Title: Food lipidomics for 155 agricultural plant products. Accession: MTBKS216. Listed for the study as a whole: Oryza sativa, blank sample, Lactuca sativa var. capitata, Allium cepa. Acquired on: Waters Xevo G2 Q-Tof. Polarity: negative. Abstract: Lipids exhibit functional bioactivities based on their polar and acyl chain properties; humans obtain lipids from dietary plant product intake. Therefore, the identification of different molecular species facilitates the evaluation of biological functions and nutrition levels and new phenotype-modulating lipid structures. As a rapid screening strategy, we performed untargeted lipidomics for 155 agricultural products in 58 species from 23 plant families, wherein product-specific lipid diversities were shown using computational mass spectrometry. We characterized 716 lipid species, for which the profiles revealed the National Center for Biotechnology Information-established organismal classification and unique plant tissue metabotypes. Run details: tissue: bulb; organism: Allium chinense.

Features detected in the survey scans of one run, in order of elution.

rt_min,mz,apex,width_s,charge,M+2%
3.93,195.810,6.0e2,7,-,-
3.93,219.846,4.6e2,5,-,-
3.93,761.568,3.3e2,5,-,-
3.94,903.512,3.5e2,4,-,-
3.94,121.039,2.8e2,4,-,-
3.95,197.808,6.6e2,6,-,-
3.95,134.037,3.7e2,4,-,-
3.96,133.015,4.3e2,4,-,-
3.96,673.475,2.5e2,3,-,-
3.97,894.546,6.9e2,3,-,-
3.97,941.556,6.9e2,5,-,-
3.97,144.879,5.6e2,3,-,-
3.99,786.520,5.9e2,4,1,-
3.99,1598.096,4.5e2,4,-,-
3.99,802.556,2.5e2,6,-,-
4.00,879.515,4.4e2,3,-,-
4.00,1599.078,4.3e2,5,-,-
4.00,935.514,2.5e2,4,-,-
4.01,760.513,3.3e2,5,-,-
4.01,827.708,3.2e2,4,-,-
4.03,838.434,5.9e2,7,-,-
4.03,701.515,5.1e2,7,-,-
4.03,279.233,3.7e2,6,-,-
4.03,839.449,3.6e2,7,-,-
4.03,806.508,3.2e2,8,-,-
4.03,133.010,2.5e2,4,-,-
4.05,299.202,3.8e2,5,-,-
4.05,1468.055,2.8e2,6,-,-
4.05,137.033,1.8e2,10,-,-
4.06,827.377,2.3e2,4,-,-
4.08,940.546,5.2e2,5,-,-
4.08,547.446,4.0e2,6,-,-
4.08,320.715,2.7e2,5,-,-
4.08,807.497,2.6e2,6,-,-
4.08,917.613,2.5e2,7,-,-
4.10,953.580,6.1e2,5,-,-
4.10,669.451,2.9e2,6,-,-
4.10,842.553,1.9e2,4,-,-
4.10,144.874,1.8e2,4,-,-
4.11,979.588,3.9e2,3,-,-
4.11,693.454,3.4e2,5,1,-
4.11,672.460,2.2e2,3,-,-
4.12,767.549,6.4e2,4,-,-
4.12,895.548,4.7e2,5,-,-
4.12,121.042,3.1e2,12,-,-
4.12,195.813,3.0e2,5,-,-
4.12,688.493,1.8e2,8,-,-
4.12,894.545,4.6e2,4,-,-
4.12,788.549,3.9e2,4,-,-
4.12,941.617,2.8e2,4,-,-
4.12,138.017,2.4e2,6,-,-
4.12,864.588,2.3e2,3,-,-
4.12,869.584,2.3e2,9,-,-
4.13,727.515,5.2e2,6,-,-
4.13,197.807,5.0e2,2,-,-
4.13,941.635,3.8e2,6,-,-
4.15,878.526,5.0e2,2,-,-
4.15,916.540,4.2e2,4,-,-
4.17,1560.129,4.3e2,8,-,-
4.17,854.529,4.3e2,7,-,-
4.17,817.591,3.9e2,7,-,-
4.17,299.197,2.6e2,6,-,-
4.17,871.555,2.1e2,5,-,-
4.18,1496.074,5.3e2,4,1,-
4.18,1453.020,2.6e2,2,-,-
4.19,1562.148,3.3e2,3,-,-
4.19,561.455,2.3e2,8,-,-
4.21,1493.077,6.3e2,4,-,-
4.21,148.053,2.7e2,6,-,-
4.21,783.506,2.7e2,2,-,-
4.21,938.525,2.0e2,5,-,-
4.22,130.041,1.9e2,9,-,-
4.23,744.563,2.8e2,6,-,-
4.26,191.019,5.7e2,7,-,-
4.26,870.566,5.0e2,16,-,-
4.26,383.352,2.9e2,9,-,-
4.28,1586.130,4.6e2,10,1,43
4.28,1524.103,3.0e2,7,1,-
4.30,917.631,4.8e2,4,-,-
4.30,133.015,3.9e2,9,-,-
4.30,866.597,2.0e2,8,-,-
4.32,808.554,3.7e2,6,-,-
4.32,1456.051,3.0e2,8,-,-
4.32,832.588,2.1e2,13,-,-
4.34,299.203,4.7e2,4,-,-
4.34,942.555,2.5e2,6,-,-
4.34,914.566,1.9e2,5,-,-
4.35,199.809,3.1e2,4,-,-
4.35,101.936,2.3e2,7,-,-
4.35,221.842,1.9e2,9,-,-
4.36,871.551,2.3e2,5,-,-
4.36,881.540,2.1e2,3,-,-
4.37,673.481,3.5e2,8,-,-
4.38,197.809,6.3e2,7,-,-
4.38,191.020,5.6e2,5,-,-
4.38,896.575,5.5e2,11,-,-
4.38,699.506,4.6e2,2,-,-
4.38,880.546,6.9e2,9,-,-
4.38,979.605,6.4e2,2,-,-
4.38,800.569,6.3e2,3,-,-
